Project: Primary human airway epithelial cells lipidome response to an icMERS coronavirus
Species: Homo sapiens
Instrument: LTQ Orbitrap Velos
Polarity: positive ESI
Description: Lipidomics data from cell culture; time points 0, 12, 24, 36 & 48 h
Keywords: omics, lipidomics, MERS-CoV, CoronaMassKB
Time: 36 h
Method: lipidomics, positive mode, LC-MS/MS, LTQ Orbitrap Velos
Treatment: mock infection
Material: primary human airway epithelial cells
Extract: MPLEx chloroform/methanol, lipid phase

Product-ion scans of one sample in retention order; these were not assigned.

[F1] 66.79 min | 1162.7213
- [325.2461,46%]
- [429.3682,20%]
- [458.3484,21%]
- [460.1494,17%]
- [533.6465,26%]
- [551.9752,25%]
- [560.4302,44%]
- [561.4232,100%]
- [563.7305,17%]
- [575.5161,32%]
- [576.4882,19%]
- [577.4566,27%]
- [579.5453,24%]
- [587.3967,15%]
- [603.4037,42%]
- [637.9916,23%]
- [651.9085,15%]
- [677.1432,27%]
- [678.3588,20%]
- [691.6578,37%]
- [692.6008,16%]
- [780.7247,18%]
- [922.4396,17%]
- [990.0383,18%]
- [990.7882,38%]
- [1068.8337,23%]
- [1145.3707,31%]
- [1146.1786,92%]

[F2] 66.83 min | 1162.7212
- [339.3495,31%]
- [415.4111,24%]
- [429.2680,43%]
- [504.3610,20%]
- [524.3396,24%]
- [534.5136,38%]
- [550.5920,21%]
- [552.5769,35%]
- [558.5731,23%]
- [559.5786,40%]
- [560.4771,71%]
- [561.4106,20%]
- [574.5212,19%]
- [576.6526,46%]
- [602.5483,38%]
- [604.5731,33%]
- [637.7987,47%]
- [651.7153,29%]
- [676.9584,25%]
- [677.6160,19%]
- [769.6245,41%]
- [835.9104,18%]
- [878.8220,26%]
- [911.6593,28%]
- [989.9102,28%]
- [997.9961,24%]
- [1145.0726,100%]
- [1145.8275,19%]

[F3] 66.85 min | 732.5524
- [184.0044,100%]
- [392.3221,4%]
- [393.3174,8%]
- [475.4871,4%]
- [503.5548,3%]
- [591.6865,9%]
- [713.7842,14%]
- [714.7943,21%]
- [715.6740,19%]

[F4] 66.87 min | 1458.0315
- [451.3891,47%]
- [524.6084,53%]
- [605.6597,42%]
- [671.5429,40%]
- [757.5819,40%]
- [822.6764,46%]
- [835.6483,65%]
- [839.6425,46%]
- [851.1360,71%]
- [852.7631,50%]
- [854.8092,64%]
- [869.6418,47%]
- [879.8109,39%]
- [882.3137,53%]
- [883.6471,42%]
- [994.0682,39%]
- [1088.8076,63%]
- [1178.0381,53%]
- [1191.9720,44%]
- [1241.8643,36%]
- [1326.4214,35%]
- [1346.5083,39%]
- [1388.3539,63%]
- [1398.4192,53%]
- [1413.9412,46%]
- [1439.4468,93%]
- [1440.2916,100%]
- [1449.5103,41%]

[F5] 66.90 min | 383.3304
- [81.0923,4%]
- [157.1006,9%]
- [189.2444,4%]
- [201.1374,3%]
- [213.1998,3%]
- [247.2122,8%]
- [253.3019,5%]
- [285.3290,5%]
- [297.2760,4%]
- [323.3297,6%]
- [325.3727,4%]
- [327.2085,10%]
- [365.3617,100%]
- [366.3026,6%]

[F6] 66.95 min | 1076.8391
- [392.3498,6%]
- [490.3157,100%]
- [490.9881,6%]
- [524.6406,19%]
- [525.6569,8%]
- [551.6562,4%]
- [552.6791,21%]
- [553.6656,6%]

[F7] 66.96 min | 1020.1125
- [240.2686,6%]
- [268.3001,18%]
- [296.3313,14%]
- [478.5358,4%]
- [496.5457,99%]
- [506.5662,5%]
- [524.5767,100%]

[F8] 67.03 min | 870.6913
- [183.9812,100%]
- [185.0091,4%]
- [588.5242,5%]
- [685.7181,41%]
- [729.7964,5%]
- [752.0908,4%]
- [852.0317,8%]
- [852.9237,29%]
- [853.9131,4%]

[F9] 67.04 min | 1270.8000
- [542.4655,18%]
- [585.6039,37%]
- [611.6254,37%]
- [613.6752,31%]
- [615.6683,100%]
- [631.7348,24%]
- [640.5078,21%]
- [641.9154,19%]
- [660.5061,15%]
- [665.6908,20%]
- [666.6426,99%]
- [667.6130,65%]
- [668.5947,68%]
- [682.4896,17%]
- [683.8878,17%]
- [684.5966,31%]
- [696.7379,29%]
- [710.5590,23%]
- [712.4650,18%]
- [746.7650,24%]
- [747.8868,18%]
- [988.9728,21%]
- [1003.7904,16%]
- [1110.0925,37%]
- [1213.2546,25%]
- [1252.5634,34%]
- [1253.2744,60%]
- [1259.5208,19%]

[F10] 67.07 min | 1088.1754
- [350.3366,6%]
- [378.3292,8%]
- [434.4791,5%]
- [448.3039,54%]
- [449.3423,12%]
- [458.4768,6%]
- [462.3896,8%]
- [476.3126,62%]
- [477.4099,29%]
- [484.3260,9%]
- [485.4903,8%]
- [490.3607,32%]
- [500.2679,6%]
- [501.4454,6%]
- [502.3973,35%]
- [503.4875,13%]
- [504.4343,20%]
- [524.6454,100%]
- [525.5709,7%]
- [526.4355,6%]
- [527.3501,16%]
- [530.2397,6%]
- [532.4243,20%]
- [538.5423,6%]
- [564.7473,37%]
- [968.0012,5%]
- [1070.0089,16%]
- [1071.1154,12%]

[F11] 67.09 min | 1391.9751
- [574.4745,14%]
- [607.8083,14%]
- [768.5573,16%]
- [790.0453,27%]
- [790.9276,19%]
- [804.8015,19%]
- [807.5514,17%]
- [809.6383,17%]
- [857.6400,14%]
- [869.9819,60%]
- [907.9537,15%]
- [953.0560,15%]
- [1046.1316,17%]
- [1053.3141,17%]
- [1105.4990,23%]
- [1199.0602,17%]
- [1206.6654,15%]
- [1245.5172,15%]
- [1263.0563,17%]
- [1268.0070,13%]
- [1333.4819,42%]
- [1335.0626,28%]
- [1346.6694,16%]
- [1347.5067,15%]
- [1349.2379,16%]
- [1357.3428,18%]
- [1375.1820,100%]
- [1376.0865,15%]

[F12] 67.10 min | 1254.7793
- [325.2036,84%]
- [353.3298,68%]
- [429.2324,62%]
- [430.3850,52%]
- [457.3711,63%]
- [458.4022,50%]
- [534.5320,31%]
- [561.4685,61%]
- [562.5063,38%]
- [587.6660,49%]
- [638.5927,31%]
- [641.3723,36%]
- [643.5287,48%]
- [651.6451,62%]
- [652.6614,100%]
- [653.5760,75%]
- [666.6171,54%]
- [668.6533,37%]
- [669.6814,95%]
- [770.7026,43%]
- [795.4840,54%]
- [796.5967,54%]
- [1003.8915,40%]
- [1004.6886,91%]
- [1081.9099,48%]
- [1082.9067,55%]
- [1237.3741,54%]
- [1238.1761,82%]

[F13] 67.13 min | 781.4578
- [264.2019,10%]
- [340.0099,18%]
- [389.4121,39%]
- [390.2920,18%]
- [391.3668,18%]
- [392.3045,7%]
- [407.4124,100%]
- [498.5175,18%]
- [499.5916,6%]
- [524.6219,5%]
- [528.6462,3%]
- [657.7740,4%]
- [721.6704,13%]
- [722.6084,10%]
- [725.7261,8%]
- [737.5146,4%]
- [762.8263,14%]
- [764.1827,57%]

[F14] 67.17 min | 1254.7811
- [325.3113,100%]
- [353.3067,24%]
- [379.4162,23%]
- [429.3566,68%]
- [457.4158,38%]
- [483.4233,40%]
- [533.4163,39%]
- [559.5322,25%]
- [561.4440,56%]
- [587.5297,44%]
- [625.5951,18%]
- [637.3383,24%]
- [640.6920,19%]
- [650.6567,20%]
- [651.8074,31%]
- [652.4851,39%]
- [665.6146,20%]
- [668.6486,37%]
- [679.3253,27%]
- [691.6014,51%]
- [769.0631,28%]
- [795.5704,28%]
- [873.7030,25%]
- [925.6521,20%]
- [1003.7939,77%]
- [1081.8052,64%]
- [1236.5135,23%]
- [1237.3218,31%]

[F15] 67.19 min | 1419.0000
- [493.4938,33%]
- [509.3750,23%]
- [577.6469,27%]
- [632.9124,24%]
- [643.1246,61%]
- [681.0052,29%]
- [721.2660,31%]
- [745.6093,27%]
- [788.6826,42%]
- [821.3555,40%]
- [840.1935,34%]
- [858.8693,25%]
- [870.6816,37%]
- [894.8596,40%]
- [1030.9142,100%]
- [1044.2507,75%]
- [1144.5596,25%]
- [1195.2295,40%]
- [1227.0162,28%]
- [1267.3304,48%]
- [1283.1233,76%]
- [1297.1484,25%]
- [1324.0873,40%]
- [1333.5599,83%]
- [1344.9911,48%]
- [1389.1027,25%]
- [1400.6019,46%]
- [1402.2305,69%]

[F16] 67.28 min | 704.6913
- [184.0868,37%]
- [185.0408,5%]
- [364.3205,6%]
- [365.3145,7%]
- [366.3437,5%]
- [392.4245,7%]
- [563.6595,8%]
- [579.6054,5%]
- [668.6914,3%]
- [686.7635,100%]
- [687.7925,9%]

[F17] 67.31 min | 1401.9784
- [526.3555,9%]
- [550.6858,9%]
- [551.6635,16%]
- [575.3741,13%]
- [578.7448,9%]
- [647.7296,9%]
- [687.8416,10%]
- [762.6130,10%]
- [798.7662,10%]
- [799.9507,9%]
- [815.7915,25%]
- [823.8469,12%]
- [825.5914,13%]
- [840.9573,14%]
- [851.6041,20%]
- [852.8213,8%]
- [878.6453,15%]
- [939.0461,12%]
- [1039.9698,10%]
- [1145.9930,10%]
- [1169.9156,11%]
- [1244.5490,9%]
- [1249.8088,9%]
- [1342.7804,11%]
- [1356.4244,15%]
- [1358.4487,9%]
- [1384.1742,100%]
- [1385.0464,9%]

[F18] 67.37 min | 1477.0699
- [574.6261,8%]
- [575.6160,21%]
- [576.6075,7%]
- [601.6577,25%]
- [602.6716,10%]
- [603.6395,15%]
- [627.6472,7%]
- [629.6897,23%]
- [630.6512,9%]
- [847.7260,15%]
- [848.8304,14%]
- [849.5962,45%]
- [850.5773,33%]
- [873.6350,17%]
- [874.5355,29%]
- [875.6929,100%]
- [876.6323,58%]
- [877.6870,50%]
- [878.5441,12%]
- [882.5626,7%]
- [890.8040,5%]
- [891.6323,6%]
- [901.6124,37%]
- [902.7029,54%]
- [903.6508,47%]
- [904.5905,12%]
- [1410.2960,9%]
- [1459.4180,20%]

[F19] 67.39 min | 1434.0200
- [573.6625,31%]
- [705.5297,30%]
- [726.0521,47%]
- [783.6548,26%]
- [805.7144,26%]
- [813.7745,42%]
- [830.7965,42%]
- [832.1498,38%]
- [833.4462,44%]
- [845.7100,26%]
- [847.7178,59%]
- [849.4850,71%]
- [855.7688,40%]
- [859.7316,100%]
- [873.3397,89%]
- [875.5737,44%]
- [887.6091,61%]
- [971.0562,37%]
- [974.2570,28%]
- [1040.6753,28%]
- [1067.3202,32%]
- [1114.4357,28%]
- [1177.4166,34%]
- [1188.3356,34%]
- [1292.3330,30%]
- [1374.2388,53%]
- [1415.5873,28%]
- [1416.4617,96%]

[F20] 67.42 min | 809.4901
- [262.2743,11%]
- [263.3083,5%]
- [264.2831,50%]
- [265.2571,17%]
- [340.1454,14%]
- [417.4827,54%]
- [435.4776,100%]
- [436.1151,4%]
- [500.4791,13%]
- [502.7435,6%]
- [526.5851,86%]
- [527.6183,42%]
- [528.6141,61%]
- [529.6624,34%]
- [554.5739,13%]
- [555.6750,6%]
- [626.7206,5%]
- [749.8654,8%]
- [750.6671,23%]
- [753.7194,6%]
- [791.0173,7%]
- [791.8699,19%]
- [792.5671,23%]

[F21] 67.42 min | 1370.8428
- [577.7733,87%]
- [643.5123,39%]
- [741.4943,36%]
- [742.7644,90%]
- [747.4293,34%]
- [759.5991,37%]
- [767.6575,34%]
- [768.6312,39%]
- [769.7073,86%]
- [770.7189,48%]
- [773.7817,49%]
- [784.7555,97%]
- [795.4814,37%]
- [797.2101,43%]
- [821.4283,35%]
- [825.6133,55%]
- [848.1062,36%]
- [849.6453,83%]
- [850.4757,70%]
- [879.4261,43%]
- [964.7520,38%]
- [1028.7898,37%]
- [1033.3326,43%]
- [1035.9585,46%]
- [1108.3204,32%]
- [1224.2603,44%]
- [1353.4143,46%]
- [1354.2657,100%]

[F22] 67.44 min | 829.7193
- [184.0382,100%]
- [184.9207,5%]
- [547.7574,3%]
- [644.6508,4%]
- [688.7357,17%]
- [770.6602,5%]
- [811.8315,56%]
- [812.6453,3%]

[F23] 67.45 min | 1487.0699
- [522.3868,43%]
- [539.4817,26%]
- [577.7426,28%]
- [589.7109,34%]
- [858.7510,33%]
- [874.8446,29%]
- [882.8070,49%]
- [883.9634,26%]
- [884.6746,37%]
- [886.6177,24%]
- [893.5259,25%]
- [899.6150,100%]
- [900.7990,24%]
- [909.6663,39%]
- [911.0319,32%]
- [911.7368,62%]
- [913.6451,67%]
- [1111.0579,24%]
- [1118.8107,30%]
- [1148.9814,25%]
- [1149.9634,27%]
- [1203.8685,26%]
- [1261.2278,24%]
- [1278.0959,33%]
- [1383.3234,25%]
- [1469.4734,79%]
- [1470.5944,29%]
- [1478.1647,25%]

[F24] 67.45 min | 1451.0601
- [135.1169,6%]
- [166.1548,5%]
- [175.8953,4%]
- [256.9607,7%]
- [265.2524,5%]
- [274.9698,100%]
- [509.4867,4%]
- [525.2169,5%]
- [537.6200,5%]
- [575.5024,21%]
- [576.5113,17%]
- [601.5200,15%]
- [602.5215,18%]
- [603.5421,7%]
- [710.5846,4%]
- [731.4656,4%]
- [1067.7296,4%]
- [1077.2593,4%]
- [1151.1166,7%]
- [1191.3279,4%]
- [1234.3440,4%]
- [1269.5961,10%]
- [1270.2688,5%]
- [1298.2902,6%]
- [1300.7329,8%]

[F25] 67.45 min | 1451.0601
- [547.6512,4%]
- [548.6514,3%]
- [574.6084,3%]
- [575.6085,36%]
- [576.7224,22%]
- [601.6837,26%]
- [602.6932,21%]
- [603.7349,15%]
- [629.6625,6%]
- [630.6359,4%]
- [822.7412,4%]
- [831.5293,4%]
- [832.6075,5%]
- [847.0004,4%]
- [847.6865,16%]
- [848.5741,21%]
- [849.5610,100%]
- [850.6372,62%]
- [859.6453,3%]
- [864.7654,4%]
- [873.7858,4%]
- [875.6262,70%]
- [876.6008,70%]
- [877.5927,47%]
- [878.6952,16%]
- [903.6035,4%]
- [904.6534,9%]
- [1433.2240,5%]

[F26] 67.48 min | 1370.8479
- [575.3416,44%]
- [608.4130,36%]
- [620.7254,32%]
- [647.7826,42%]
- [700.1459,69%]
- [714.8748,45%]
- [718.7186,33%]
- [765.6675,57%]
- [784.6843,100%]
- [786.9236,34%]
- [795.5804,97%]
- [810.8422,39%]
- [815.1248,39%]
- [821.6252,35%]
- [846.9305,47%]
- [869.0693,57%]
- [884.9209,43%]
- [938.7920,33%]
- [951.8231,50%]
- [956.6876,37%]
- [976.4016,71%]
- [987.9138,32%]
- [1002.1611,35%]
- [1056.1256,34%]
- [1131.6553,43%]
- [1215.0779,75%]
- [1310.9946,37%]
- [1353.3805,88%]

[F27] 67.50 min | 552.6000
- [267.2689,10%]
- [268.2724,11%]
- [282.3163,4%]
- [294.3163,31%]
- [295.3199,41%]
- [296.3319,72%]
- [297.3352,40%]
- [298.3362,5%]
- [299.3144,3%]
- [300.3267,12%]
- [301.3303,4%]
- [454.3481,4%]
- [533.5862,33%]
- [534.5950,18%]
- [552.5995,100%]

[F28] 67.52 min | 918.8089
- [356.1451,9%]
- [575.6484,9%]
- [576.8446,6%]
- [591.6302,20%]
- [601.5974,16%]
- [603.7339,10%]
- [605.7000,11%]
- [617.6607,28%]
- [618.6445,17%]
- [619.6608,21%]
- [629.7957,7%]
- [637.6244,14%]
- [661.6458,7%]
- [678.6775,7%]
- [735.8741,7%]
- [787.7849,34%]
- [831.9014,8%]
- [856.0391,15%]
- [858.9624,8%]
- [859.7784,21%]
- [860.9307,13%]
- [865.9332,10%]
- [873.8135,10%]
- [882.3196,8%]
- [883.2986,18%]
- [883.9725,100%]
- [900.8676,80%]
- [901.8896,59%]

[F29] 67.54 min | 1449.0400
- [307.2755,16%]
- [602.5480,29%]
- [621.4825,14%]
- [661.3652,16%]
- [781.9570,36%]
- [846.5907,17%]
- [847.7402,39%]
- [849.6008,61%]
- [855.4526,13%]
- [872.9489,21%]
- [875.6339,23%]
- [876.7213,44%]
- [887.6494,50%]
- [984.2372,33%]
- [1129.8208,43%]
- [1142.2249,14%]
- [1151.4885,17%]
- [1203.0833,31%]
- [1257.5890,30%]
- [1386.2605,34%]
- [1388.9237,18%]
- [1413.5514,23%]
- [1428.7363,14%]
- [1430.6324,80%]
- [1431.3669,32%]
- [1437.7064,15%]
- [1443.6384,19%]
- [1445.7108,100%]

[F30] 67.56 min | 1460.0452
- [434.4735,19%]
- [477.9092,17%]
- [561.6158,26%]
- [575.6406,99%]
- [601.8926,19%]
- [603.6637,30%]
- [705.7180,20%]
- [725.6426,35%]
- [803.8336,23%]
- [845.7662,45%]
- [849.7094,43%]
- [855.6171,18%]
- [871.0770,28%]
- [873.7708,21%]
- [880.8102,24%]
- [885.6403,19%]
- [887.8585,25%]
- [903.3135,16%]
- [1010.2637,21%]
- [1079.0876,19%]
- [1100.0872,18%]
- [1133.8175,17%]
- [1292.4164,19%]
- [1340.2574,17%]
- [1382.7498,23%]
- [1424.5618,42%]
- [1441.7684,100%]
- [1442.4823,29%]

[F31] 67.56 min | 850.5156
- [184.0823,9%]
- [275.1022,12%]
- [460.7159,6%]
- [521.7181,7%]
- [551.7473,20%]
- [552.6393,7%]
- [567.7454,12%]
- [568.7296,9%]
- [569.6602,9%]
- [575.7548,18%]
- [576.5985,100%]
- [577.7394,12%]
- [596.6903,7%]
- [666.8047,7%]
- [667.7725,16%]
- [709.8119,10%]
- [733.8054,7%]
- [752.6377,7%]
- [790.1451,7%]
- [791.6499,79%]
- [792.5902,8%]
- [794.8878,18%]
- [807.9257,16%]
- [815.8431,15%]
- [818.9319,15%]
- [831.9380,29%]
- [832.9640,84%]
- [834.0582,28%]

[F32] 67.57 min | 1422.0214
- [547.7068,17%]
- [573.7225,36%]
- [574.7438,43%]
- [575.5952,20%]
- [576.6422,29%]
- [601.6106,22%]
- [821.5596,19%]
- [822.5942,30%]
- [831.6188,8%]
- [836.7750,13%]
- [847.7590,84%]
- [848.7269,63%]
- [849.5634,100%]
- [850.6222,93%]
- [875.8140,40%]
- [876.7529,35%]
- [877.7731,14%]
- [1016.2214,12%]
- [1084.6024,9%]
- [1147.9093,8%]
- [1197.9999,9%]
- [1207.6075,9%]
- [1217.0155,9%]
- [1245.4714,9%]
- [1361.4178,12%]
- [1387.4987,13%]
- [1404.9979,44%]
- [1405.6067,26%]

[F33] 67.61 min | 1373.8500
- [358.2286,21%]
- [388.7844,23%]
- [422.1741,24%]
- [427.3564,20%]
- [454.8762,20%]
- [530.0769,20%]
- [587.0878,21%]
- [664.4248,25%]
- [679.8005,25%]
- [717.6368,24%]
- [753.8516,23%]
- [769.5859,69%]
- [771.5220,23%]
- [790.0060,31%]
- [847.8333,30%]
- [866.8878,27%]
- [1101.2253,33%]
- [1118.2103,32%]
- [1150.9152,20%]
- [1155.4561,20%]
- [1219.3734,20%]
- [1226.3230,33%]
- [1263.5386,35%]
- [1278.2285,100%]
- [1303.3326,19%]
- [1328.2288,38%]
- [1333.1832,20%]
- [1357.9644,46%]

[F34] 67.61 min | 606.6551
- [284.2948,19%]
- [548.6800,20%]
- [578.7834,32%]
- [588.7384,100%]
- [589.7167,21%]

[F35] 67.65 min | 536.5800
- [281.1657,14%]
- [503.1870,25%]
- [519.0322,100%]
- [519.7065,7%]
- [520.3315,7%]

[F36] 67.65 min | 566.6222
- [267.2669,14%]
- [282.3497,20%]
- [298.3483,10%]
- [300.3720,76%]
- [310.3734,6%]
- [370.4137,28%]
- [520.7071,15%]
- [536.7327,3%]
- [547.6138,5%]
- [548.7536,43%]
- [549.6583,100%]

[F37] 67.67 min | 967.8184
- [685.6743,100%]
- [949.1584,5%]
- [950.0642,12%]
- [950.9240,4%]

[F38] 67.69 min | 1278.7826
- [584.3962,25%]
- [605.6224,15%]
- [618.7532,32%]
- [624.4870,27%]
- [630.4471,21%]
- [640.5930,19%]
- [650.6676,25%]
- [652.6583,24%]
- [657.5149,20%]
- [664.5067,25%]
- [666.5260,41%]
- [668.6249,30%]
- [672.6946,19%]
- [673.5453,44%]
- [674.7087,59%]
- [675.6728,29%]
- [676.6556,65%]
- [680.5544,18%]
- [692.5809,100%]
- [702.7531,23%]
- [718.6310,61%]
- [885.3359,16%]
- [922.8815,15%]
- [968.8418,25%]
- [1022.9995,17%]
- [1165.5192,31%]
- [1243.2125,16%]
- [1261.3087,84%]

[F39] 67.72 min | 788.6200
- [184.0764,100%]
- [185.0727,6%]
- [491.5316,4%]
- [517.5790,6%]
- [519.5090,40%]
- [521.5453,10%]
- [545.5238,14%]
- [547.5607,8%]
- [573.5941,5%]
- [603.6200,27%]
- [647.7920,4%]
- [769.9039,4%]
- [770.9248,8%]
- [771.7758,12%]

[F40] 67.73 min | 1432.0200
- [495.4924,35%]
- [530.3184,68%]
- [542.7067,54%]
- [604.6344,85%]
- [605.4153,61%]
- [631.6813,44%]
- [687.1099,52%]
- [702.8127,78%]
- [704.0488,66%]
- [732.6522,49%]
- [740.2655,48%]
- [744.6890,37%]
- [753.6570,44%]
- [817.2965,38%]
- [851.8593,47%]
- [853.6935,100%]
- [854.7891,82%]
- [859.8524,62%]
- [871.8243,100%]
- [951.2661,45%]
- [1091.7059,62%]
- [1126.9581,42%]
- [1191.2441,46%]
- [1230.1232,70%]
- [1285.6110,86%]
- [1400.3901,48%]
- [1412.6910,58%]
- [1414.3639,67%]

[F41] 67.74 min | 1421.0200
- [424.3450,21%]
- [450.3020,21%]
- [452.4473,24%]
- [504.3440,20%]
- [601.8694,23%]
- [780.6842,36%]
- [794.5541,23%]
- [801.0613,20%]
- [816.5927,31%]
- [818.8831,79%]
- [834.8252,36%]
- [874.5868,38%]
- [925.8213,27%]
- [961.9878,41%]
- [970.8304,21%]
- [1067.6014,38%]
- [1124.8623,24%]
- [1126.9907,39%]
- [1135.5725,40%]
- [1138.0154,31%]
- [1165.1978,21%]
- [1234.4684,20%]
- [1357.6095,31%]
- [1375.6704,27%]
- [1385.5128,34%]
- [1389.4191,23%]
- [1402.7461,100%]
- [1403.3634,65%]

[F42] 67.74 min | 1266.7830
- [325.3318,55%]
- [339.2430,66%]
- [353.3328,35%]
- [429.4379,60%]
- [430.3865,44%]
- [457.3942,52%]
- [534.4917,34%]
- [548.5236,67%]
- [562.5746,38%]
- [606.7075,78%]
- [638.4095,51%]
- [639.5457,53%]
- [653.6174,30%]
- [662.5151,31%]
- [664.7479,59%]
- [665.7181,100%]
- [678.5306,47%]
- [680.6803,60%]
- [681.7192,68%]
- [691.4863,31%]
- [717.7477,48%]
- [874.8075,48%]
- [938.6095,35%]
- [1016.8126,70%]
- [1094.9088,84%]
- [1208.2595,37%]
- [1249.6243,78%]
- [1250.5621,61%]

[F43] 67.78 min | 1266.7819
- [325.1846,96%]
- [379.2857,35%]
- [415.3266,29%]
- [429.2531,67%]
- [469.3882,47%]
- [533.4453,43%]
- [561.3074,43%]
- [587.4830,60%]
- [606.6986,100%]
- [607.7300,55%]
- [638.6140,25%]
- [661.2913,71%]
- [662.5759,38%]
- [663.6082,80%]
- [664.5689,72%]
- [665.5446,27%]
- [678.2878,27%]
- [680.6523,36%]
- [769.6897,64%]
- [781.6500,34%]
- [795.6106,48%]
- [873.6655,59%]
- [885.8104,31%]
- [989.8906,25%]
- [1015.7126,45%]
- [1093.7162,60%]
- [1172.0111,35%]
- [1249.3718,59%]

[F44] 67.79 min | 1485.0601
- [337.0122,20%]
- [541.4438,21%]
- [603.7764,22%]
- [605.5509,21%]
- [606.6793,30%]
- [783.1254,32%]
- [854.6313,20%]
- [872.9658,25%]
- [876.6943,19%]
- [879.6855,56%]
- [880.7217,100%]
- [881.6476,55%]
- [882.7811,49%]
- [892.5206,22%]
- [896.6125,52%]
- [898.8087,20%]
- [910.7959,19%]
- [924.7357,24%]
- [939.5400,22%]
- [1147.9318,25%]
- [1157.0673,19%]
- [1209.1609,26%]
- [1229.8542,27%]
- [1241.9816,34%]
- [1338.4193,21%]
- [1424.6560,60%]
- [1466.5215,34%]
- [1467.9935,19%]

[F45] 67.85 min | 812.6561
- [184.0334,100%]
- [184.8627,6%]
- [390.4013,6%]
- [391.3446,7%]
- [544.5868,4%]
- [557.6373,4%]
- [795.8582,46%]
- [796.8917,4%]

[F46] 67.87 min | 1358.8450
- [325.2409,65%]
- [326.1806,32%]
- [337.3360,28%]
- [379.4190,32%]
- [429.3001,69%]
- [533.3864,47%]
- [534.4318,50%]
- [561.5892,36%]
- [562.4300,48%]
- [587.4690,46%]
- [637.4069,38%]
- [664.7251,32%]
- [666.5122,35%]
- [691.4609,46%]
- [729.9423,37%]
- [755.5779,36%]
- [756.6597,37%]
- [757.6816,82%]
- [769.6270,40%]
- [770.7516,40%]
- [874.7272,42%]
- [900.6586,29%]
- [1030.8533,71%]
- [1107.8071,40%]
- [1108.8163,100%]
- [1186.8527,69%]
- [1341.2708,75%]
- [1342.3599,36%]

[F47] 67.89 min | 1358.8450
- [325.2293,89%]
- [351.3975,23%]
- [353.3485,29%]
- [379.3992,37%]
- [429.3035,97%]
- [443.3214,21%]
- [457.3486,30%]
- [483.4768,26%]
- [533.4911,100%]
- [561.4465,35%]
- [587.5364,34%]
- [663.4950,24%]
- [665.5878,52%]
- [691.5698,24%]
- [730.1991,23%]
- [754.6664,34%]
- [755.8607,50%]
- [756.7998,22%]
- [769.6346,46%]
- [771.6244,21%]
- [795.7163,51%]
- [873.6870,65%]
- [899.6833,22%]
- [1029.8232,65%]
- [1103.1746,21%]
- [1107.8899,58%]
- [1185.9268,73%]
- [1341.3550,63%]

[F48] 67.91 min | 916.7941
- [356.0814,9%]
- [549.7087,4%]
- [575.6423,6%]
- [577.6039,11%]
- [591.5620,4%]
- [601.5697,5%]
- [603.6355,24%]
- [617.5875,68%]
- [619.7009,5%]
- [629.7062,3%]
- [643.5990,11%]
- [645.6185,6%]
- [853.9645,3%]
- [881.2363,6%]
- [881.9569,18%]
- [898.8726,31%]
- [899.8655,100%]

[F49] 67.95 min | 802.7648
- [184.0016,77%]
- [184.9233,4%]
- [493.5182,3%]
- [505.5709,4%]
- [520.5817,11%]
- [521.5703,6%]
- [522.6314,22%]
- [531.4246,8%]
- [533.6123,15%]
- [545.5741,4%]
- [546.7225,7%]
- [547.5606,9%]
- [548.7292,5%]
- [603.7048,3%]
- [661.7285,13%]
- [766.8154,5%]
- [784.8224,100%]
- [785.8864,15%]

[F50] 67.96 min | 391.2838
- [71.0628,15%]
- [113.0599,34%]
- [148.9971,90%]
- [166.9960,18%]
- [261.0088,23%]
- [279.1384,100%]
- [373.3718,7%]

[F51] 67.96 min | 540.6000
- [226.2535,1%]
- [227.2562,1%]
- [232.1698,1%]
- [254.2846,2%]
- [255.2879,2%]
- [268.3004,1%]
- [269.3038,1%]
- [282.3161,15%]
- [283.3195,21%]
- [284.3227,5%]
- [286.3114,2%]
- [287.3143,2%]
- [296.3316,13%]
- [297.3350,22%]
- [298.3383,5%]
- [300.3267,2%]
- [301.3300,2%]
- [324.3625,1%]
- [325.3664,2%]
- [353.3980,1%]
- [354.4008,1%]
- [521.5858,12%]
- [522.5895,10%]
- [540.5995,100%]
